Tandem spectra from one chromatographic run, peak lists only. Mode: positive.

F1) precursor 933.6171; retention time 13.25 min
mass=865.621;height=100
mass=866.632;height=46
mass=393.294;height=15
mass=867.641;height=14
mass=200.957;height=14
mass=509.587;height=13
mass=599.363;height=12
mass=388.999;height=10
mass=591.544;height=10
mass=795.592;height=10
mass=184.041;height=10
mass=931.710;height=10
mass=496.922;height=9
mass=933.612;height=9

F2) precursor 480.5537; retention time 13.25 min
mass=480.549;height=100
mass=444.301;height=21
mass=394.259;height=13
mass=444.801;height=12
mass=341.311;height=11
mass=478.333;height=10
mass=340.123;height=10
mass=185.027;height=9
mass=200.039;height=9
mass=419.325;height=9
mass=224.125;height=9
mass=195.046;height=9
mass=200.940;height=9
mass=413.265;height=9

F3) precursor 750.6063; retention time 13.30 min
mass=413.266;height=100
mass=414.267;height=27
mass=748.442;height=5
mass=748.561;height=5
mass=415.264;height=4
mass=748.513;height=4
mass=189.023;height=4
mass=609.526;height=4
mass=430.913;height=4
mass=414.133;height=3
mass=697.395;height=3
mass=707.483;height=3
mass=184.074;height=3
mass=302.141;height=3

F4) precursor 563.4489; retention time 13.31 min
mass=563.445;height=100
mass=362.935;height=31
mass=173.076;height=19
mass=195.101;height=16
mass=560.853;height=15
mass=187.150;height=14
mass=561.452;height=13
mass=254.884;height=13
mass=150.127;height=12
mass=279.124;height=12
mass=329.233;height=12
mass=495.292;height=12
mass=560.506;height=12
mass=560.569;height=12

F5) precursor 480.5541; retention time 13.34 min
mass=480.549;height=100
mass=215.106;height=13
mass=478.346;height=11
mass=477.376;height=11
mass=413.268;height=10
mass=375.892;height=9
mass=477.337;height=9
mass=277.895;height=8
mass=195.037;height=8
mass=181.123;height=7
mass=120.083;height=7
mass=184.895;height=7
mass=311.924;height=7
mass=423.402;height=7

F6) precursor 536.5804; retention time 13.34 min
mass=536.578;height=100
mass=158.992;height=18
mass=284.299;height=16
mass=267.270;height=10
mass=314.820;height=10
mass=282.298;height=10
mass=184.887;height=9
mass=195.043;height=9
mass=270.317;height=8
mass=100.077;height=8
mass=110.092;height=8
mass=495.304;height=8
mass=354.369;height=8
mass=499.258;height=8

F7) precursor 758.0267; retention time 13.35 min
mass=184.073;height=100
mass=758.019;height=26
mass=754.559;height=15
mass=689.520;height=13
mass=101.101;height=9
mass=219.021;height=8
mass=690.525;height=8
mass=401.183;height=8
mass=691.720;height=8
mass=195.044;height=7
mass=362.872;height=7
mass=504.367;height=7
mass=127.148;height=7
mass=181.080;height=7

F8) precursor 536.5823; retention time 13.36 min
mass=536.575;height=100
mass=265.963;height=16
mass=129.987;height=14
mass=284.297;height=12
mass=492.535;height=10
mass=177.167;height=8
mass=312.321;height=8
mass=128.108;height=8
mass=264.272;height=8
mass=401.942;height=8
mass=489.285;height=8
mass=276.874;height=8
mass=521.535;height=8
mass=479.578;height=7

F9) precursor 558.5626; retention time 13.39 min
mass=558.561;height=100
mass=422.882;height=29
mass=336.925;height=25
mass=150.129;height=22
mass=352.892;height=21
mass=517.403;height=18
mass=265.963;height=16
mass=404.926;height=16
mass=193.102;height=14
mass=270.978;height=14
mass=555.569;height=14
mass=135.019;height=14
mass=419.969;height=14
mass=369.372;height=13

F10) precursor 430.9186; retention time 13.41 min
mass=226.951;height=100
mass=158.963;height=20
mass=90.976;height=19
mass=362.918;height=18
mass=130.066;height=16
mass=150.125;height=12
mass=229.032;height=12
mass=177.167;height=11
mass=310.281;height=10
mass=218.094;height=10
mass=388.172;height=9
mass=245.110;height=9
mass=267.094;height=9
mass=221.067;height=9

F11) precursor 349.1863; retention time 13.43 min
mass=181.061;height=100
mass=264.265;height=94
mass=347.243;height=92
mass=149.132;height=90
mass=341.371;height=51
mass=346.965;height=47

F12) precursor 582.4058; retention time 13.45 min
mass=582.402;height=100
mass=158.962;height=20
mass=226.951;height=19
mass=580.517;height=17
mass=579.649;height=14
mass=107.968;height=12
mass=325.223;height=12
mass=243.940;height=11
mass=132.987;height=11
mass=447.911;height=11
mass=293.093;height=11
mass=579.432;height=10
mass=580.656;height=10
mass=173.077;height=10

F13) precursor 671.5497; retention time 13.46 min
mass=671.543;height=100
mass=150.128;height=29
mass=184.073;height=16
mass=226.952;height=11
mass=137.113;height=11
mass=149.098;height=10
mass=669.934;height=10
mass=153.051;height=10
mass=474.324;height=9
mass=469.836;height=9
mass=311.291;height=9
mass=523.609;height=9
mass=129.989;height=9
mass=483.373;height=9

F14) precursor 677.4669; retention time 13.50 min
mass=677.461;height=100
mass=184.073;height=44
mass=239.227;height=29
mass=472.904;height=29
mass=158.963;height=25
mass=675.534;height=23
mass=270.978;height=22
mass=226.946;height=21
mass=135.009;height=18
mass=192.923;height=18
mass=275.908;height=18
mass=673.631;height=18
mass=325.201;height=17
mass=360.223;height=17

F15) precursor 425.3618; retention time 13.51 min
mass=425.360;height=100
mass=130.064;height=6
mass=281.079;height=6
mass=249.146;height=6
mass=136.009;height=6
mass=138.007;height=6
mass=240.271;height=6
mass=193.005;height=5
mass=226.955;height=5
mass=298.972;height=5
mass=143.004;height=4
mass=149.042;height=4
mass=295.226;height=4
mass=341.155;height=3

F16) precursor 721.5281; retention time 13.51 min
mass=721.521;height=100
mass=685.438;height=85
mass=577.549;height=54
mass=495.268;height=51
mass=578.560;height=40
mass=577.510;height=40
mass=542.485;height=33
mass=663.439;height=28
mass=200.953;height=25
mass=226.953;height=25
mass=579.536;height=21
mass=136.115;height=20
mass=664.466;height=20
mass=282.272;height=20

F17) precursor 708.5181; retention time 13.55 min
mass=663.448;height=100
mass=495.265;height=100
mass=551.327;height=71
mass=439.199;height=40
mass=496.267;height=39
mass=184.077;height=33
mass=608.398;height=26
mass=665.447;height=26
mass=664.455;height=25
mass=552.324;height=23
mass=383.143;height=21
mass=607.388;height=17
mass=227.955;height=17
mass=150.123;height=17

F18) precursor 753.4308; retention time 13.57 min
mass=685.433;height=100
mass=686.434;height=51
mass=687.441;height=26
mass=751.538;height=25
mass=448.274;height=10
mass=164.008;height=10
mass=487.965;height=10
mass=150.140;height=10
mass=183.180;height=10
mass=550.023;height=10
mass=680.434;height=10
mass=750.540;height=9
mass=316.914;height=9
mass=414.919;height=9

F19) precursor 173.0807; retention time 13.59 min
mass=173.079;height=100
mass=130.059;height=11
mass=160.103;height=9
mass=159.094;height=9
mass=134.099;height=8

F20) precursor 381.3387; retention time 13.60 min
mass=381.334;height=100
mass=226.954;height=12
mass=243.950;height=11
mass=135.009;height=10
mass=245.949;height=10
mass=379.310;height=9
mass=175.953;height=9
mass=178.127;height=9
mass=132.964;height=7
mass=200.106;height=7
mass=158.969;height=6
mass=227.961;height=5
mass=337.847;height=5

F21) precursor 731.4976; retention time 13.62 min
mass=687.443;height=100
mass=686.438;height=83
mass=688.444;height=21
mass=731.494;height=9
mass=587.542;height=7
mass=727.470;height=6
mass=689.455;height=5
mass=681.962;height=5
mass=589.557;height=5
mass=588.546;height=5
mass=729.515;height=5
mass=591.567;height=5
mass=727.973;height=5
mass=728.462;height=5

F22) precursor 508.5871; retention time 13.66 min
mass=508.580;height=100
mass=441.300;height=18
mass=506.331;height=11
mass=95.084;height=10
mass=342.869;height=10
mass=356.057;height=9
mass=464.374;height=9
mass=391.358;height=9
mass=371.885;height=9
mass=200.954;height=8
mass=123.037;height=8
mass=238.958;height=8
mass=270.315;height=8
mass=294.232;height=8

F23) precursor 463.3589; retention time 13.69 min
mass=463.354;height=100
mass=308.300;height=19
mass=226.946;height=18
mass=242.279;height=18
mass=443.316;height=18
mass=461.422;height=17
mass=283.195;height=16
mass=461.337;height=16
mass=270.978;height=16
mass=453.305;height=16
mass=328.923;height=15
mass=330.252;height=15
mass=195.101;height=15
mass=341.294;height=15

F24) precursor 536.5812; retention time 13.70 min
mass=536.576;height=100
mass=284.292;height=13
mass=285.296;height=8
mass=401.924;height=5
mass=102.098;height=4
mass=268.886;height=4
mass=216.920;height=4
mass=534.556;height=4
mass=198.193;height=4
mass=312.326;height=4
mass=355.382;height=4
mass=226.951;height=4
mass=375.718;height=4
mass=282.305;height=3

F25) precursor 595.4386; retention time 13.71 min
mass=595.432;height=100
mass=424.321;height=23
mass=423.319;height=22
mass=135.004;height=13
mass=336.929;height=13
mass=310.318;height=13
mass=420.891;height=12
mass=355.318;height=11
mass=226.948;height=11
mass=195.115;height=10
mass=339.242;height=10
mass=422.354;height=10
mass=555.447;height=10
mass=158.962;height=10

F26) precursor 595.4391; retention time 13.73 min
mass=595.431;height=100
mass=423.322;height=37
mass=424.324;height=10
mass=195.046;height=9
mass=285.218;height=8
mass=305.167;height=7
mass=304.159;height=7
mass=307.951;height=7
mass=160.073;height=7
mass=226.952;height=7
mass=565.742;height=7
mass=346.917;height=6
mass=593.302;height=6
mass=195.101;height=6

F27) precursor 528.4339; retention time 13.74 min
mass=528.431;height=100
mass=226.953;height=22
mass=526.407;height=20
mass=525.605;height=19
mass=525.360;height=17
mass=331.034;height=17
mass=197.975;height=16
mass=488.484;height=16
mass=525.429;height=16
mass=462.377;height=15
mass=426.261;height=14
mass=221.191;height=13
mass=492.535;height=13
mass=337.924;height=12

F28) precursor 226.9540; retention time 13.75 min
mass=158.962;height=100
mass=141.000;height=65
mass=166.072;height=63
mass=142.987;height=62
mass=196.115;height=60
mass=128.956;height=50
mass=90.971;height=46
mass=128.139;height=46
mass=166.155;height=46
mass=142.051;height=44
mass=168.141;height=44
mass=164.964;height=41
mass=159.969;height=39
mass=98.962;height=36

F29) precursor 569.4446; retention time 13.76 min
mass=569.440;height=100
mass=158.965;height=37
mass=226.952;height=30
mass=567.481;height=22
mass=384.862;height=17
mass=307.250;height=16
mass=200.946;height=14
mass=229.047;height=13
mass=265.960;height=13
mass=503.497;height=13
mass=567.606;height=13
mass=90.983;height=13
mass=150.130;height=12
mass=298.859;height=12

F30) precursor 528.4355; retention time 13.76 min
mass=528.435;height=100
mass=314.224;height=24
mass=509.394;height=24
mass=526.438;height=24
mass=394.890;height=24
mass=526.839;height=23
mass=329.006;height=22
mass=326.901;height=22
mass=289.229;height=21
mass=269.186;height=20
mass=328.281;height=20
mass=161.127;height=20
mass=197.972;height=19
mass=310.008;height=19

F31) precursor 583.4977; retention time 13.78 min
mass=135.005;height=100
mass=381.947;height=73
mass=226.958;height=66
mass=448.919;height=65
mass=379.920;height=64
mass=580.862;height=64
mass=312.033;height=61
mass=495.579;height=61
mass=250.181;height=60
mass=158.962;height=59
mass=536.566;height=59
mass=566.354;height=56
mass=150.127;height=54
mass=199.114;height=54

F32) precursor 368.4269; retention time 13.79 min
mass=368.424;height=100
mass=128.988;height=11
mass=149.132;height=10
mass=261.272;height=9
mass=330.256;height=9
mass=135.003;height=9
mass=159.090;height=7
mass=216.929;height=7
mass=329.952;height=7
mass=326.348;height=6
mass=252.934;height=4
mass=325.201;height=4

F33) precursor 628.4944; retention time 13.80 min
mass=560.500;height=100
mass=561.504;height=39
mass=150.127;height=37
mass=562.503;height=13
mass=345.199;height=13
mass=336.923;height=12
mass=135.004;height=12
mass=360.220;height=12
mass=226.955;height=11
mass=564.461;height=10
mass=626.390;height=10
mass=337.172;height=9
mass=352.895;height=9
mass=228.954;height=8

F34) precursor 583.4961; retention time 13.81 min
mass=447.907;height=100
mass=305.285;height=85
mass=243.942;height=81
mass=302.185;height=75
mass=581.880;height=72
mass=581.616;height=71
mass=296.089;height=69
mass=580.437;height=69
mass=193.213;height=66
mass=537.565;height=64
mass=536.448;height=62
mass=353.161;height=60
mass=296.880;height=56
mass=571.518;height=56

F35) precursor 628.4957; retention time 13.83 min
mass=560.502;height=100
mass=561.503;height=71
mass=150.128;height=34
mass=135.000;height=27
mass=562.504;height=22
mass=341.206;height=19
mass=626.440;height=18
mass=287.242;height=15
mass=327.206;height=15
mass=625.432;height=14
mass=326.211;height=14
mass=625.539;height=14
mass=625.927;height=13
mass=594.060;height=13

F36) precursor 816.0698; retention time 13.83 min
mass=150.127;height=100
mass=151.130;height=29
mass=184.075;height=24
mass=816.064;height=23
mass=135.104;height=10
mass=814.557;height=10
mass=271.975;height=9
mass=813.607;height=8
mass=813.668;height=7
mass=120.081;height=6
mass=158.964;height=6
mass=633.486;height=6
mass=332.310;height=6
mass=814.503;height=6

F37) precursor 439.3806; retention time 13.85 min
mass=437.358;height=100
mass=150.123;height=94
mass=186.147;height=93
mass=173.075;height=81
mass=347.280;height=81
mass=243.931;height=75
mass=100.917;height=74
mass=164.145;height=72
mass=242.919;height=72
mass=371.150;height=63
mass=352.683;height=61
mass=375.981;height=60
mass=410.331;height=57
mass=378.335;height=56

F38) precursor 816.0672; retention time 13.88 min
mass=150.128;height=100
mass=184.073;height=30
mass=816.060;height=30
mass=151.133;height=25
mass=748.517;height=17
mass=813.669;height=15
mass=226.951;height=14
mass=812.640;height=13
mass=270.976;height=10
mass=611.419;height=9
mass=158.962;height=9
mass=368.983;height=9
mass=812.585;height=9
mass=271.989;height=8

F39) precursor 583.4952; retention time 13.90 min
mass=583.491;height=100
mass=150.126;height=18
mass=580.424;height=11
mass=498.174;height=10
mass=267.215;height=9
mass=261.101;height=9
mass=539.370;height=9
mass=581.553;height=9
mass=447.903;height=8
mass=280.979;height=8
mass=315.001;height=8
mass=515.888;height=8
mass=379.921;height=8
mass=226.943;height=8

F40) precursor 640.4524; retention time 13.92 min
mass=640.443;height=100
mass=467.366;height=10
mass=638.583;height=8
mass=638.095;height=7
mass=266.269;height=7
mass=622.664;height=7
mass=245.005;height=7
mass=175.959;height=7
mass=149.020;height=7
mass=638.478;height=7
mass=264.265;height=6
mass=343.224;height=6
mass=357.198;height=6
mass=535.448;height=6

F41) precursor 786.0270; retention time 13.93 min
mass=184.074;height=100
mass=786.018;height=77
mass=195.038;height=30
mass=783.614;height=29
mass=136.108;height=27
mass=218.918;height=25
mass=782.552;height=25
mass=272.159;height=25
mass=150.126;height=25
mass=249.153;height=24
mass=647.876;height=24
mass=185.072;height=24
mass=730.986;height=23
mass=719.572;height=23

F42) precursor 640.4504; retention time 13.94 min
mass=640.444;height=100
mass=389.286;height=16
mass=573.872;height=15
mass=135.001;height=15
mass=357.202;height=15
mass=270.291;height=14
mass=325.208;height=13
mass=637.603;height=13
mass=620.626;height=13
mass=436.991;height=12
mass=457.537;height=12
mass=197.978;height=11
mass=599.417;height=11
mass=283.264;height=11

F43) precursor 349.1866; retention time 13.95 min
mass=349.183;height=100
mass=226.955;height=15
mass=347.212;height=15
mass=347.329;height=12
mass=309.217;height=10
mass=291.158;height=8
mass=317.230;height=8
mass=347.173;height=8
mass=282.991;height=7
mass=306.194;height=6

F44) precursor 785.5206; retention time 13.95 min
mass=785.525;height=100
mass=184.073;height=67
mass=226.950;height=36
mass=316.005;height=18
mass=649.563;height=18
mass=150.128;height=17
mass=333.952;height=17
mass=610.952;height=17
mass=782.546;height=17
mass=446.904;height=17
mass=651.875;height=16
mass=726.607;height=16
mass=158.964;height=16
mass=336.925;height=16

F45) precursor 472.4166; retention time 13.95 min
mass=472.412;height=100
mass=135.001;height=14
mass=200.952;height=11
mass=270.975;height=11
mass=242.857;height=8
mass=158.967;height=8
mass=337.928;height=8
mass=227.955;height=8
mass=226.952;height=7
mass=339.041;height=7
mass=428.941;height=6
mass=204.007;height=6
mass=266.964;height=6
mass=333.941;height=6

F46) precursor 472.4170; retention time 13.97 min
mass=472.410;height=100
mass=200.950;height=23
mass=270.980;height=18
mass=469.219;height=14
mass=134.999;height=14
mass=469.323;height=13
mass=336.930;height=13
mass=305.129;height=12
mass=245.108;height=11
mass=145.898;height=11
mass=195.038;height=11
mass=265.966;height=10
mass=469.383;height=10
mass=198.926;height=9

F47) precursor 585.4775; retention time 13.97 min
mass=583.484;height=100
mass=135.005;height=65
mass=583.412;height=63
mass=582.485;height=62
mass=226.950;height=59
mass=150.129;height=57
mass=447.901;height=53
mass=216.923;height=49
mass=541.413;height=41
mass=258.215;height=38
mass=380.925;height=37
mass=301.187;height=35
mass=582.398;height=35
mass=307.292;height=35

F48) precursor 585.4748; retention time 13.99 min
mass=150.126;height=100
mass=226.951;height=62
mass=583.359;height=54
mass=420.178;height=53
mass=583.487;height=42
mass=362.922;height=35
mass=311.928;height=31
mass=380.968;height=30
mass=243.941;height=28
mass=135.006;height=27
mass=510.446;height=24
mass=270.985;height=23
mass=533.442;height=23
mass=189.146;height=23

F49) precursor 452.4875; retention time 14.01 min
mass=452.482;height=100
mass=449.356;height=11
mass=135.003;height=8
mass=389.298;height=7
mass=216.926;height=7
mass=150.128;height=6
mass=230.241;height=6
mass=385.108;height=6
mass=144.084;height=6
mass=385.198;height=6
mass=240.929;height=5
mass=228.268;height=5
mass=382.301;height=5
mass=165.089;height=5

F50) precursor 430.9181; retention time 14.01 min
mass=226.951;height=100
mass=158.964;height=33
mass=90.984;height=14
mass=216.926;height=14
mass=367.963;height=14
mass=362.927;height=14
mass=374.346;height=13
mass=158.994;height=13
mass=227.955;height=12
mass=391.150;height=12
mass=231.066;height=10
mass=428.298;height=9
mass=366.155;height=9
mass=373.342;height=9

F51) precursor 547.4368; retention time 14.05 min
mass=547.433;height=100
mass=545.378;height=48
mass=150.123;height=33
mass=287.971;height=24
mass=188.935;height=20
mass=211.037;height=18
mass=216.919;height=16
mass=274.179;height=15
mass=419.399;height=15
mass=481.354;height=14
mass=296.328;height=13
mass=413.870;height=13
mass=261.149;height=13
mass=273.981;height=13

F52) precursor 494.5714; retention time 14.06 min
mass=494.566;height=100
mass=242.286;height=2
mass=270.317;height=1
mass=244.292;height=1
mass=492.473;height=1
mass=451.343;height=1
mass=150.127;height=1
mass=188.880;height=1
mass=218.921;height=1
mass=489.682;height=1
mass=217.108;height=1
mass=492.305;height=1
mass=492.414;height=1
mass=477.211;height=1

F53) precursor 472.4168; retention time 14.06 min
mass=472.412;height=100
mass=200.953;height=15
mass=226.949;height=8
mass=433.354;height=8
mass=299.954;height=7
mass=265.960;height=6
mass=435.357;height=6
mass=229.092;height=6
mass=135.001;height=5
mass=325.284;height=5
mass=469.547;height=5
mass=470.345;height=5
mass=459.429;height=5
mass=336.935;height=4

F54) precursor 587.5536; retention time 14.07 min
mass=585.463;height=100
mass=151.130;height=68
mass=354.898;height=51
mass=584.826;height=49
mass=226.949;height=49
mass=227.964;height=49
mass=369.893;height=44
mass=450.979;height=44
mass=585.560;height=44
mass=586.044;height=44
mass=136.913;height=43
mass=517.851;height=42
mass=301.182;height=40
mass=172.957;height=39

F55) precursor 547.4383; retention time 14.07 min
mass=135.005;height=100
mass=216.925;height=91
mass=298.341;height=74
mass=545.367;height=55
mass=545.513;height=51
mass=344.859;height=50
mass=397.080;height=50
mass=210.186;height=48
mass=364.284;height=47
mass=479.875;height=46
mass=150.128;height=45
mass=158.967;height=43
mass=367.241;height=43
mass=265.198;height=40

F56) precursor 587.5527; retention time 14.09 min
mass=587.546;height=100
mass=398.238;height=18
mass=216.926;height=12
mass=226.955;height=12
mass=383.917;height=11
mass=164.150;height=11
mass=333.166;height=11
mass=384.175;height=10
mass=585.076;height=10
mass=585.543;height=10
mass=304.191;height=10
mass=585.601;height=10
mass=200.951;height=10
mass=234.022;height=10

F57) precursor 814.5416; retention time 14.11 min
mass=150.129;height=100
mass=814.536;height=56
mass=184.074;height=33
mass=151.128;height=18
mass=771.593;height=18
mass=812.616;height=15
mass=489.056;height=13
mass=748.521;height=12
mass=811.564;height=12
mass=271.988;height=11
mass=678.906;height=11
mass=187.036;height=10
mass=495.322;height=10
mass=499.320;height=10

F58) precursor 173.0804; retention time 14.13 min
mass=173.078;height=100
mass=148.976;height=16
mass=135.105;height=11
mass=130.966;height=10
mass=121.087;height=9
mass=159.097;height=8
mass=146.076;height=7
mass=155.062;height=7
mass=158.974;height=7
mass=158.097;height=5

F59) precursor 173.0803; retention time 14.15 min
mass=173.078;height=100
mass=145.084;height=11
mass=148.977;height=10
mass=161.122;height=10
mass=171.098;height=9
mass=155.064;height=9
mass=132.085;height=9
mass=135.105;height=8
mass=159.090;height=8
mass=158.095;height=7
mass=146.085;height=6

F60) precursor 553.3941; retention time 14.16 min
mass=553.389;height=100
mass=550.629;height=64
mass=551.629;height=46
mass=313.180;height=10
mass=314.187;height=7
mass=298.345;height=6
mass=551.350;height=5
mass=229.192;height=4
mass=352.911;height=4
mass=158.962;height=4
mass=135.006;height=4
mass=280.269;height=4
mass=311.289;height=3
mass=416.989;height=3

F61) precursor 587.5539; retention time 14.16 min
mass=587.547;height=100
mass=585.468;height=19
mass=266.185;height=8
mass=585.365;height=8
mass=447.331;height=7
mass=181.957;height=7
mass=270.212;height=7
mass=354.876;height=7
mass=371.303;height=7
mass=245.120;height=7
mass=265.954;height=7
mass=399.236;height=7
mass=452.998;height=7
mass=466.391;height=7

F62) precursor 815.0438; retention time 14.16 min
mass=150.127;height=100
mass=184.074;height=33
mass=812.587;height=26
mass=270.974;height=22
mass=746.590;height=21
mass=540.905;height=18
mass=239.100;height=17
mass=482.298;height=16
mass=673.497;height=16
mass=135.002;height=15
mass=494.560;height=15
mass=562.406;height=14
mass=217.111;height=13
mass=492.946;height=13

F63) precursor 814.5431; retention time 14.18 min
mass=150.128;height=100
mass=814.532;height=50
mass=811.597;height=25
mass=151.133;height=21
mass=226.952;height=20
mass=336.922;height=20
mass=184.076;height=19
mass=811.645;height=19
mass=447.903;height=19
mass=542.929;height=18
mass=135.098;height=16
mass=309.991;height=14
mass=748.528;height=14
mass=163.157;height=13

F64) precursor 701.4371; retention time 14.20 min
mass=701.429;height=100
mass=698.447;height=39
mass=498.901;height=22
mass=226.946;height=22
mass=430.910;height=22
mass=129.984;height=19
mass=421.292;height=19
mass=206.894;height=18
mass=640.570;height=18
mass=333.199;height=17
mass=698.947;height=17
mass=90.986;height=16
mass=669.966;height=16
mass=184.070;height=16

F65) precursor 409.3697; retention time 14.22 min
mass=409.365;height=100
mass=208.900;height=8
mass=129.991;height=7
mass=145.105;height=7
mass=148.076;height=6
mass=363.141;height=6
mass=270.968;height=6
mass=125.138;height=6
mass=369.280;height=6
mass=258.980;height=5
mass=135.001;height=5
mass=243.947;height=5
mass=301.203;height=4
mass=407.361;height=4

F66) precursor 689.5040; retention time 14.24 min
mass=689.495;height=100
mass=518.382;height=21
mass=223.125;height=19
mass=687.469;height=19
mass=686.428;height=19
mass=517.392;height=16
mass=687.602;height=14
mass=341.217;height=12
mass=440.981;height=12
mass=328.197;height=12
mass=147.003;height=12
mass=352.891;height=12
mass=197.972;height=12
mass=158.970;height=11

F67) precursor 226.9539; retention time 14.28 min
mass=158.965;height=100
mass=166.159;height=52
mass=155.168;height=47
mass=99.971;height=45
mass=143.960;height=44
mass=116.972;height=42
mass=128.146;height=41
mass=97.098;height=38
mass=166.065;height=38
mass=184.209;height=37
mass=90.977;height=35
mass=145.953;height=30
mass=212.122;height=29

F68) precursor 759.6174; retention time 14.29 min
mass=759.612;height=100
mass=226.955;height=42
mass=757.615;height=41
mass=150.128;height=34
mass=690.562;height=27
mass=756.480;height=27
mass=216.922;height=25
mass=200.949;height=24
mass=689.574;height=23
mass=579.526;height=21
mass=756.561;height=20
mass=449.970;height=20
mass=501.854;height=19
mass=699.537;height=19

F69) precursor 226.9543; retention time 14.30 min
mass=166.160;height=100
mass=115.058;height=99
mass=184.207;height=99
mass=111.119;height=97
mass=155.081;height=97
mass=125.040;height=92
mass=225.199;height=89
mass=153.142;height=88
mass=166.068;height=85
mass=224.903;height=85
mass=128.144;height=83
mass=128.108;height=80
mass=109.102;height=78
mass=187.042;height=77

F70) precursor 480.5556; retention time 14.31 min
mass=480.551;height=100
mass=309.143;height=8
mass=181.160;height=8
mass=271.129;height=8
mass=242.277;height=7
mass=158.967;height=6
mass=413.886;height=6
mass=478.394;height=6
mass=413.263;height=6
mass=467.372;height=6
mass=478.533;height=6
mass=355.026;height=5
mass=439.307;height=5
mass=478.803;height=5

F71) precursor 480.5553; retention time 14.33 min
mass=346.995;height=100
mass=242.274;height=97
mass=256.303;height=95
mass=270.330;height=95
mass=478.747;height=93
mass=158.964;height=92
mass=463.362;height=85
mass=436.446;height=80
mass=356.287;height=78
mass=117.960;height=76
mass=478.399;height=75
mass=259.986;height=73
mass=423.353;height=73
mass=455.254;height=69

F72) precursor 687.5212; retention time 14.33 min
mass=619.526;height=100
mass=685.441;height=57
mass=150.130;height=44
mass=620.530;height=37
mass=685.504;height=30
mass=517.387;height=26
mass=644.015;height=25
mass=617.513;height=25
mass=195.042;height=23
mass=301.151;height=22
mass=285.228;height=22
mass=414.016;height=22
mass=683.449;height=21
mass=448.917;height=20

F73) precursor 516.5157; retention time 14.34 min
mass=516.511;height=100
mass=226.951;height=30
mass=513.452;height=13
mass=513.882;height=12
mass=345.987;height=12
mass=197.158;height=11
mass=164.915;height=11
mass=319.132;height=10
mass=352.892;height=10
mass=280.296;height=10
mass=514.320;height=10
mass=135.001;height=10
mass=195.035;height=9
mass=277.186;height=9

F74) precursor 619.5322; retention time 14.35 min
mass=540.006;height=100
mass=558.016;height=37
mass=226.949;height=35
mass=393.974;height=32
mass=351.957;height=31
mass=477.990;height=30
mass=333.954;height=28
mass=455.983;height=26
mass=616.544;height=24
mass=476.003;height=24
mass=352.959;height=23
mass=204.974;height=23
mass=287.954;height=23
mass=270.952;height=22

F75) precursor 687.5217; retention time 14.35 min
mass=619.526;height=100
mass=620.527;height=42
mass=517.384;height=29
mass=685.432;height=26
mass=405.223;height=20
mass=684.435;height=19
mass=622.521;height=18
mass=95.084;height=16
mass=150.127;height=15
mass=618.812;height=15
mass=249.065;height=14
mass=647.459;height=14
mass=486.959;height=13
mass=135.105;height=13

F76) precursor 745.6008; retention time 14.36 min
mass=709.378;height=100
mass=745.592;height=37
mass=233.107;height=16
mass=743.570;height=15
mass=262.179;height=15
mass=178.048;height=14
mass=287.964;height=14
mass=270.975;height=14
mass=674.599;height=13
mass=233.076;height=13
mass=469.930;height=13
mass=226.953;height=13
mass=193.110;height=13
mass=151.134;height=13

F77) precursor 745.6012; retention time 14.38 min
mass=709.381;height=100
mass=745.599;height=29
mass=200.953;height=18
mass=743.565;height=17
mass=613.408;height=16
mass=619.525;height=14
mass=474.955;height=13
mass=740.837;height=12
mass=137.130;height=12
mass=331.005;height=12
mass=135.012;height=11
mass=305.007;height=10
mass=591.491;height=10
mass=217.923;height=10

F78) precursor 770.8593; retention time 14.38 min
mass=226.952;height=100
mass=430.913;height=62
mass=195.098;height=53
mass=498.901;height=51
mass=499.360;height=46
mass=158.965;height=45
mass=150.131;height=43
mass=93.069;height=40
mass=430.930;height=40
mass=227.952;height=39
mass=245.117;height=35
mass=701.527;height=35
mass=313.152;height=34
mass=523.231;height=32

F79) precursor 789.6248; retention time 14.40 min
mass=789.618;height=100
mass=787.630;height=48
mass=331.012;height=29
mass=217.105;height=27
mass=226.954;height=26
mass=200.948;height=23
mass=243.940;height=22
mass=135.010;height=21
mass=302.184;height=20
mass=648.467;height=19
mass=246.180;height=19
mass=148.925;height=19
mass=310.236;height=18
mass=709.381;height=17

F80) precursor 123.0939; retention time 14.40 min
mass=123.095;height=100
mass=105.952;height=51
mass=120.083;height=34
mass=106.065;height=33
mass=121.091;height=28
mass=107.074;height=23
mass=103.957;height=19

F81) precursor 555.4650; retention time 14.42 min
mass=555.459;height=100
mass=354.891;height=8
mass=226.952;height=8
mass=553.464;height=8
mass=516.510;height=7
mass=158.964;height=7
mass=552.633;height=6
mass=381.309;height=5
mass=217.102;height=5
mass=420.875;height=4
mass=336.940;height=4
mass=422.882;height=4
mass=517.425;height=4
mass=287.144;height=4

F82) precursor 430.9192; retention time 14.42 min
mass=226.952;height=100
mass=158.963;height=16
mass=375.182;height=13
mass=150.124;height=12
mass=90.975;height=12
mass=362.938;height=12
mass=363.254;height=12
mass=393.301;height=12
mass=292.198;height=12
mass=227.952;height=10
mass=428.376;height=10
mass=389.015;height=9
mass=428.730;height=8
mass=151.136;height=8

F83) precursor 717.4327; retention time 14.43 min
mass=497.276;height=100
mass=498.278;height=42
mass=441.218;height=31
mass=362.923;height=19
mass=226.950;height=19
mass=175.031;height=14
mass=158.964;height=14
mass=715.587;height=14
mass=151.112;height=13
mass=193.159;height=13
mass=244.983;height=13
mass=442.210;height=13
mass=109.100;height=13
mass=577.546;height=13

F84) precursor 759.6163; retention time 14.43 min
mass=759.608;height=100
mass=497.277;height=24
mass=619.536;height=17
mass=150.131;height=16
mass=505.349;height=16
mass=717.408;height=14
mass=718.423;height=14
mass=689.567;height=14
mass=226.949;height=14
mass=757.593;height=14
mass=757.489;height=13
mass=430.917;height=12
mass=579.539;height=12
mass=511.931;height=12

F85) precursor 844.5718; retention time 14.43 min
mass=150.127;height=100
mass=844.564;height=15
mass=135.104;height=11
mass=151.131;height=8
mass=226.949;height=7
mass=842.139;height=7
mass=158.965;height=6
mass=779.554;height=6
mass=697.621;height=6
mass=780.538;height=6
mass=124.931;height=5
mass=357.260;height=5
mass=523.323;height=5
mass=448.936;height=5

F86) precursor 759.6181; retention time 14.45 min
mass=226.952;height=100
mass=503.378;height=92
mass=211.095;height=60
mass=420.881;height=59
mass=757.629;height=51
mass=150.125;height=49
mass=481.396;height=48
mass=527.346;height=47
mass=757.588;height=47
mass=756.510;height=46
mass=419.248;height=43
mass=497.287;height=43
mass=135.006;height=42
mass=504.371;height=41

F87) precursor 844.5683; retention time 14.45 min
mass=150.127;height=100
mass=226.952;height=33
mass=779.566;height=22
mass=780.565;height=14
mass=750.533;height=14
mass=158.961;height=13
mass=331.005;height=13
mass=422.886;height=13
mass=464.931;height=13
mass=129.996;height=12
mass=173.075;height=12
mass=841.774;height=12
mass=184.895;height=11
mass=479.413;height=11

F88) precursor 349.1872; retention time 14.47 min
mass=164.141;height=100
mass=308.955;height=66
mass=299.165;height=60
mass=347.169;height=60
mass=307.260;height=58
mass=275.099;height=54
mass=341.968;height=54
mass=332.263;height=53
mass=325.237;height=52
mass=149.115;height=42
mass=305.209;height=37

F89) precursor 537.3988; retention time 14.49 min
mass=537.392;height=100
mass=262.251;height=41
mass=265.964;height=28
mass=535.443;height=15
mass=342.870;height=14
mass=200.949;height=14
mass=226.965;height=14
mass=468.379;height=13
mass=333.846;height=13
mass=401.942;height=12
mass=535.609;height=12
mass=264.272;height=12
mass=330.850;height=12
mass=493.286;height=11

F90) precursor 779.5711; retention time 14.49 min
mass=226.952;height=100
mass=497.311;height=71
mass=313.269;height=65
mass=498.310;height=54
mass=523.315;height=54
mass=270.975;height=51
mass=437.898;height=48
mass=777.564;height=46
mass=776.562;height=45
mass=150.129;height=44
mass=228.201;height=44
mass=299.207;height=43
mass=265.967;height=42
mass=285.010;height=41

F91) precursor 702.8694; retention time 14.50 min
mass=226.952;height=100
mass=430.914;height=75
mass=563.540;height=54
mass=158.963;height=46
mass=184.075;height=41
mass=698.983;height=32
mass=150.125;height=26
mass=498.900;height=25
mass=564.530;height=24
mass=634.869;height=21
mass=228.957;height=20
mass=335.214;height=18
mass=120.966;height=18
mass=462.219;height=17

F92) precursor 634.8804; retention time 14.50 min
mass=226.952;height=100
mass=430.912;height=78
mass=362.925;height=41
mass=158.963;height=33
mass=566.894;height=17
mass=499.892;height=13
mass=567.439;height=13
mass=161.134;height=13
mass=357.204;height=13
mass=226.878;height=12
mass=135.001;height=12
mass=129.987;height=11
mass=281.246;height=11
mass=500.852;height=11

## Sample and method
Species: Fusobacterium periodonticum
Acquired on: maXis
Material: biofilm extract
Study: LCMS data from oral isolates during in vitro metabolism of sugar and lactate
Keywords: oral bacteria
